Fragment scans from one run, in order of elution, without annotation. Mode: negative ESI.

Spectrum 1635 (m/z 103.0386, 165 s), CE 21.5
52.0396 8
57.0330 38
99.9242 37
100.9245 100
100.9310 14
103.0387 46

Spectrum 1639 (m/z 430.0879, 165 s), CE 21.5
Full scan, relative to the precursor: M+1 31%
71.0198 19
71.9420 4
77.9948 3
99.9244 9
116.9268 6
368.0880 8
384.0823 100
386.0984 9
400.0743 4
402.0913 9

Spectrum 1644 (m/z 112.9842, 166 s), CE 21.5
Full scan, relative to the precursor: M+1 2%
68.9942 100
112.9842 9

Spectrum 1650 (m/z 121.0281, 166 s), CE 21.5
81.9097 1
94.0283 2
121.0281 100

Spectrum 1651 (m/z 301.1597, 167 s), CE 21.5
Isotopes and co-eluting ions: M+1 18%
99.9242 2
100.9243 2
105.1288 2
137.8241 2
155.9902 2
198.8640 2
199.8508 6
255.2298 2
301.1595 100

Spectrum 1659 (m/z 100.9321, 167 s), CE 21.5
99.9243 27
100.8968 1
100.9024 1
100.9246 24
100.9321 100
100.9647 1

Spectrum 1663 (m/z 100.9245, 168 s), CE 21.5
99.9243 32
100.8984 1
100.9246 30
100.9321 100
100.9626 1

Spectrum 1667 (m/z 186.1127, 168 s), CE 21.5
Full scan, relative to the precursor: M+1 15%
57.0331 2
99.9245 4
125.0958 61
127.8878 3
133.0477 2
139.8882 5
141.9037 4
142.8972 3
158.8918 5
186.1125 100

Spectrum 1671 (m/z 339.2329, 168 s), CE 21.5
183.0130 10
248.8252 17
339.2331 100

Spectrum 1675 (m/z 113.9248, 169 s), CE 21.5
68.9942 20
69.9976 17
70.0284 1
71.0866 2
71.0908 1
97.9298 10
101.1378 1
113.9248 100

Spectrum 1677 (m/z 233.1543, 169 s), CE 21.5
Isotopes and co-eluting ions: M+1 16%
83.0487 1
118.9961 1
120.0055 1
188.9417 1
194.9375 1
233.1543 100

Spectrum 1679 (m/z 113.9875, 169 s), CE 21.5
68.9942 100
69.9976 78
89.9535 3
97.9298 63
113.9873 15

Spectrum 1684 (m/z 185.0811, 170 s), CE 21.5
67.9058 6
70.9887 28
99.9241 11
123.0797 9
125.0957 27
129.0890 6
140.8987 33
141.0906 100
156.8940 41
185.0811 71

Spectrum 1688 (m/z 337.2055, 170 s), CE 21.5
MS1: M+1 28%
59.0083 2
132.8349 3
204.8104 2
246.8236 10
299.2848 3
320.7519 3
337.2055 100

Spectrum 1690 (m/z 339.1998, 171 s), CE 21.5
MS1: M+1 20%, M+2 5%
248.8253 1
339.1995 100

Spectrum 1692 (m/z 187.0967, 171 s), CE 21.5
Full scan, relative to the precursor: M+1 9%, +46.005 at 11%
59.0122 3
99.9245 3
113.9247 4
115.9192 3
125.0958 53
126.0995 3
143.8979 5
158.8922 3
159.8924 6
187.0968 100

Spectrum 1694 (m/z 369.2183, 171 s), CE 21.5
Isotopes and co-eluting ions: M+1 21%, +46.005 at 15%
76.9569 46
233.1640 52
295.1812 100

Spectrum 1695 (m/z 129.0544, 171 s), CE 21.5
50.0384 16
53.9585 17
84.9835 18
85.0282 21
99.9245 100
129.0546 47

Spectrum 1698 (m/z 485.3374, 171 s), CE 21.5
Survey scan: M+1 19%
288.2924 100
485.3378 33

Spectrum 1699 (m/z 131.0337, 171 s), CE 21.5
60.9471 3
85.0643 10
87.0437 43
98.9371 5
99.9244 31
113.9248 100
131.0332 18

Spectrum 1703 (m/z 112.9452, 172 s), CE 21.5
68.9942 100

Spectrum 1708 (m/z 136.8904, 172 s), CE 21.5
58.0002 1
69.0276 22
69.0318 6
93.0330 7
136.8905 100

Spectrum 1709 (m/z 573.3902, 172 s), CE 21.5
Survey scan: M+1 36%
57.0423 5
288.2600 3
288.2926 67
513.3688 100

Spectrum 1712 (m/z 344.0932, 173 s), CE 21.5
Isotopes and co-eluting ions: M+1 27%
70.0699 46
70.0743 26
99.9244 63
115.9194 47
144.9222 31
147.9199 14
149.9356 51
193.9257 39
209.8673 20
299.0953 100

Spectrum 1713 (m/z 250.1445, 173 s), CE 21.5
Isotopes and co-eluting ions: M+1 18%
71.0494 3
71.0536 7
103.9186 2
123.9452 3
177.0756 2
187.8540 2
205.2508 2
250.1446 100

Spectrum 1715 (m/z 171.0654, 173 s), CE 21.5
114.9327 8
127.0751 100
127.1111 13
150.9354 7
171.0650 38

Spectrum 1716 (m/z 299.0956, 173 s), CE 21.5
75.0071 2
99.9238 2
106.8886 1
115.9197 2
116.9270 13
183.8609 2
245.9190 1
255.1053 3
299.0955 100

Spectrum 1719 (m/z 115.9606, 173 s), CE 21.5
99.9243 100
115.9622 6

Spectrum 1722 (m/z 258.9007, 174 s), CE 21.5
99.9242 4
200.8581 100

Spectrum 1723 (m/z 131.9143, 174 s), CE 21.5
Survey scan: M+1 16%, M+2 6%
99.9242 8
100.9320 6
115.9193 100

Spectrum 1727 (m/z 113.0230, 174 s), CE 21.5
68.9942 100
69.5866 3

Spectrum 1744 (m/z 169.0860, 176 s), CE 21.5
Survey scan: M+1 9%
71.0486 5
97.0642 6
125.0593 5
125.0958 100
169.0859 41

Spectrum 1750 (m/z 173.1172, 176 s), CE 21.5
59.0123 8
85.9449 6
99.9242 92
100.9321 31
111.0800 62
115.9193 80
116.9271 100
129.8778 14
129.9349 15
173.1170 31

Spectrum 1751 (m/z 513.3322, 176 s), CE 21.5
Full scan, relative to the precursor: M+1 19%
57.0380 3
57.0421 3
71.0854 6
224.0685 6
242.0789 2
288.2924 100

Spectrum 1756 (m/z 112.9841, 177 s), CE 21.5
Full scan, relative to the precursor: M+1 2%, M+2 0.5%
68.9942 100
112.9842 9

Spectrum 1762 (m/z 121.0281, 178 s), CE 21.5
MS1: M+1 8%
64.9080 1
94.0281 2
102.9086 1
121.0281 100

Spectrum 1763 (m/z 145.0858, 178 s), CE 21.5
83.0486 2
99.9242 6
100.9321 81
101.0594 3
101.9322 9
115.9193 100
116.9194 11
116.9273 4

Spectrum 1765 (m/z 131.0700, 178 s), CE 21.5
58.9728 4
85.0643 8
87.0436 19
98.9373 10
99.9241 42
113.9249 100
131.0700 18

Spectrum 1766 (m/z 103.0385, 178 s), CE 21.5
57.0330 57
69.9335 100
84.9796 9
99.9239 13
100.9245 97
103.0385 48

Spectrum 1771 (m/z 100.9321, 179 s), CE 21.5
99.9243 27
100.8980 1
100.9246 29
100.9321 100
100.9630 1

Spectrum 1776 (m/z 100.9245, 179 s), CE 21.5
99.9243 38
100.9013 1
100.9246 36
100.9321 100
100.9666 1

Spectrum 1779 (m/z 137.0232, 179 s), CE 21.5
69.0131 100
69.0174 59
93.0332 43
137.0235 41

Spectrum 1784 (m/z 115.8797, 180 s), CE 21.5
99.9242 100
115.8769 6

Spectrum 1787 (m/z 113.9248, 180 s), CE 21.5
68.9942 17
69.9976 15
76.9478 1
97.9298 13
113.9248 100

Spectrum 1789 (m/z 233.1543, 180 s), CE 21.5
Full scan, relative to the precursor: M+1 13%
71.0881 3
83.0488 1
92.0142 1
159.0653 1
188.9420 1
223.0380 1
233.1542 100

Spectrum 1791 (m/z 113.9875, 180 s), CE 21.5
50.9318 4
52.9336 5
68.9942 100
69.9976 95
97.9299 64
113.9877 21

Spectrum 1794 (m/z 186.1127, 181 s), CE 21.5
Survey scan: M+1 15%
115.9188 3
125.0958 59
127.8876 4
139.8878 4
141.9035 5
142.0943 3
142.8969 4
158.8916 5
173.9223 2
186.1125 100

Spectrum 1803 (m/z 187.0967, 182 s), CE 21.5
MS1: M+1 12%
59.0124 2
99.9241 2
113.9249 5
115.9194 3
125.0958 48
143.8976 5
158.8923 5
159.8927 7
169.0859 2
187.0968 100

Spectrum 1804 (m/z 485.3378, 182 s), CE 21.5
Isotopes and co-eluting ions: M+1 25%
214.0475 3
288.2925 100
485.3379 39

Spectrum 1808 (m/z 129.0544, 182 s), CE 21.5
70.0175 100
70.0219 60
84.9373 17
84.9833 28
85.0280 41
99.9242 58
100.9250 16
129.0542 46

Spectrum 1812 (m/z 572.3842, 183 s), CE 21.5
56.9304 7
287.2862 37
288.2923 7
512.3626 100
512.4384 6
513.3665 19

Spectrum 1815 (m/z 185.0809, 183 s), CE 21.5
57.9414 10
71.0220 43
123.0802 17
125.0963 14
140.8662 12
140.8986 27
141.0908 100
156.8934 41
185.0811 87

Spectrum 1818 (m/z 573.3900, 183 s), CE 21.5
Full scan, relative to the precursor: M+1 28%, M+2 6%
57.0423 6
288.2925 41
513.3688 100

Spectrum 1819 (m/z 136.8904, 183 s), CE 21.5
93.0330 8
136.8904 100

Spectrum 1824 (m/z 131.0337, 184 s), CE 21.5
61.0007 3
85.0644 7
87.0437 43
98.9378 5
99.9242 35
113.0227 5
113.9249 100
131.0337 16

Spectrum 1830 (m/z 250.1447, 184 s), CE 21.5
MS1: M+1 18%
70.8882 2
103.9187 5
163.9269 2
204.9790 2
212.9091 2
250.1445 100

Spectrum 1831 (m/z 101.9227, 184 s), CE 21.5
99.9243 100
101.9226 37

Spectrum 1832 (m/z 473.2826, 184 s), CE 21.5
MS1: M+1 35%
66.9202 3
68.0548 3
80.1131 3
125.8583 3
174.9561 3
313.9997 3
400.4811 3
473.2817 100

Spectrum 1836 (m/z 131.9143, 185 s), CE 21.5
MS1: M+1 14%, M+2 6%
99.9243 9
100.9319 5
115.9193 100

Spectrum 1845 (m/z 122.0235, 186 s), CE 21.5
77.9079 9
94.0281 21
119.8493 8
122.0233 100

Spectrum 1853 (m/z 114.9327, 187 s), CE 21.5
68.9942 8
97.9299 8
99.9243 77
114.9327 100

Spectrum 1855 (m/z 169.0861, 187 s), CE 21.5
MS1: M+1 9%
70.9699 14
71.0125 3
71.0486 6
83.0490 4
97.0639 4
123.0796 5
125.0593 4
125.0958 100
141.1182 3
169.0862 35

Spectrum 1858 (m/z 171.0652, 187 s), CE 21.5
69.8934 60
69.8977 54
97.9297 15
109.0640 17
113.9246 16
114.9322 11
115.9194 13
127.0750 100
127.1111 14
171.0650 41

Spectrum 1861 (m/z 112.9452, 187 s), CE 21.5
68.9942 100

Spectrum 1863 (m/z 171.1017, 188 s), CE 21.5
58.9253 8
59.0124 8
109.0646 10
113.9249 17
114.9325 13
115.9195 14
125.1348 10
127.0750 100
157.9140 9
171.1018 83

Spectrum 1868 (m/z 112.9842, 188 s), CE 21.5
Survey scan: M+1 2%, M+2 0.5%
68.9942 100
112.9842 10

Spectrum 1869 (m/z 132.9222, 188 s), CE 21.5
100.9321 9
115.9193 100
116.9196 4
132.9221 19

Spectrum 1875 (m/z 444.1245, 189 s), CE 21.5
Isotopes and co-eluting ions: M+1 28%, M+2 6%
99.9243 62
100.9322 16
115.9194 37
144.9222 44
199.8505 2
399.1268 100
400.1340 6

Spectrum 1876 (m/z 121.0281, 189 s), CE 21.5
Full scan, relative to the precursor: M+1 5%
50.0804 1
57.9675 1
70.9318 7
94.0285 2
113.0996 1
115.0271 1
121.0281 100

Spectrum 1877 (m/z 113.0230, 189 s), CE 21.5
68.9942 100

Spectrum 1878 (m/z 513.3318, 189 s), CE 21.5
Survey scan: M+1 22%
57.0423 3
70.8776 5
224.0322 3
224.0685 7
288.2925 100

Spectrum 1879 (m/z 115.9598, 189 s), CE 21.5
99.9243 100

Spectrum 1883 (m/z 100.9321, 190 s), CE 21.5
99.9243 26
100.8976 1
100.9246 23
100.9321 100
100.9637 1

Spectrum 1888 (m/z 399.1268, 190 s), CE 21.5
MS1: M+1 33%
100.9321 1
115.9193 2
381.1171 2
399.1267 100

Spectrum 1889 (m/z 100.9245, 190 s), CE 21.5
83.9293 2
100.9246 100

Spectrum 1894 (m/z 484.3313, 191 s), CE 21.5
93.0364 2
158.9739 4
196.0370 6
214.0475 3
287.2863 100
288.2926 16
484.3317 83

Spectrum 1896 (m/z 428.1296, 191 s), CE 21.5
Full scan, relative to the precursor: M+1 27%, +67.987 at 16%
53.0664 4
99.9241 10
115.9192 29
116.9271 17
382.9981 5
384.1385 16
398.1183 5
399.1264 9
402.1500 100
428.1290 75

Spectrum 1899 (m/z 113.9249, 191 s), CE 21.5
63.0019 1
68.9942 23
69.9976 20
70.0278 1
71.0904 3
92.9682 1
97.9298 10
113.9248 100

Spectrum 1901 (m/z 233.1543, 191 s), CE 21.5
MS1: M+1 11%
55.0680 1
83.0484 1
162.0930 1
188.9421 1
233.1542 100

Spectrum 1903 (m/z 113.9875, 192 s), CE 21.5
68.9942 100
69.9976 92
93.9593 3
97.9299 59
113.9875 13

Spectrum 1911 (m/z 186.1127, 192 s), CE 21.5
59.0122 3
69.9360 29
125.0958 59
127.8879 4
139.8882 3
141.9036 4
142.0942 3
142.8968 7
158.8919 8
186.1126 100

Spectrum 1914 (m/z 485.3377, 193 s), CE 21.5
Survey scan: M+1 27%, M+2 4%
53.9275 5
196.0373 7
214.0482 2
288.2925 100
485.3377 80

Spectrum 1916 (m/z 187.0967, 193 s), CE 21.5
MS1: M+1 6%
99.9244 3
113.9248 2
125.0958 50
126.0990 2
142.8970 4
143.8975 4
158.8920 5
159.8926 8
169.0860 3
187.0967 100

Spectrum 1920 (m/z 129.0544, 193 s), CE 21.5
84.9372 39
84.9838 33
85.0280 35
99.9242 100
101.0228 43
129.0548 33

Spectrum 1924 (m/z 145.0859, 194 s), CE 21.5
99.9242 5
100.9321 38
101.0591 3
101.9323 5
115.9193 100
116.9194 11
116.9272 4

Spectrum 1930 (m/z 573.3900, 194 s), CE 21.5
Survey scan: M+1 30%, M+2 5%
57.0422 6
224.0685 3
288.2925 32
513.3687 100

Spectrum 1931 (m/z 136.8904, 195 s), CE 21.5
93.0331 8
136.8904 100

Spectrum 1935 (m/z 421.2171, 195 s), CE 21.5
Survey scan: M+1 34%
155.1486 1
162.9040 1
252.0811 1
301.1600 3
341.3810 1
421.2171 100

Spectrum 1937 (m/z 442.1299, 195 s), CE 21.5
53.9026 8
97.9298 56
98.9376 11
99.9243 11
113.9250 40
142.9279 38
143.8851 8
162.0325 7
225.2244 8
397.1315 100

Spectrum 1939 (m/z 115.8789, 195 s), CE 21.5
69.0308 53
99.9243 100
115.8797 5

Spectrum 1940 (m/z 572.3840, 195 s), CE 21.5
56.9278 3
56.9302 5
69.0560 54
224.0687 3
287.2865 29
288.2926 10
512.3622 100
513.3688 26

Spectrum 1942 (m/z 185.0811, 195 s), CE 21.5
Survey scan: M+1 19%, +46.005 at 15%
123.0803 10
125.0958 18
127.8880 12
138.8899 15
139.8880 11
140.8987 26
141.0908 100
141.9035 11
156.8936 50
185.0813 77

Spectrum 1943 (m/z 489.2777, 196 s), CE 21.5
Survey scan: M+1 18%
64.9682 2
71.0233 12
283.1103 100
283.1574 2
489.2747 13

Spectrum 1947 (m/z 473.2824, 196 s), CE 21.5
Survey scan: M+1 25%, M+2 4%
120.9070 1
313.2058 1
441.0892 1
473.2823 100

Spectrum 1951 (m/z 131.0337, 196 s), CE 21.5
85.0641 12
87.0435 24
99.9244 25
113.9248 100
131.0333 13

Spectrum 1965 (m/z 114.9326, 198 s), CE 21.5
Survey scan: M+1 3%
68.9942 11
70.8908 8
97.9300 9
99.9243 97
114.9327 100

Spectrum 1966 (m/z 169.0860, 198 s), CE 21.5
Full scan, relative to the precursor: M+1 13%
71.0487 9
90.9593 3
95.9038 3
97.0644 8
102.0231 3
125.0600 6
125.0957 100
134.8937 4
169.0858 42

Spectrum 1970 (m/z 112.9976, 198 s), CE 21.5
68.9942 100

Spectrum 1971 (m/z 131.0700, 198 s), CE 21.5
85.0642 7
87.0435 27
98.9375 6
99.9242 39
113.9248 100
131.0692 18

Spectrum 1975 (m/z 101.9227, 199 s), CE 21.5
99.9243 100
101.9226 49

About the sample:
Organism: Solanum lycopersicum
Instrument: Thermo Q Exactive Plus Orbitrap
Sample: treatment: hypoxia (48 h waterlogging); strain: Moneymaker; extract: isopropanol/chloroform/methanol lipid extraction; method: C30 reversed phase, negative mode; material: roots
Project: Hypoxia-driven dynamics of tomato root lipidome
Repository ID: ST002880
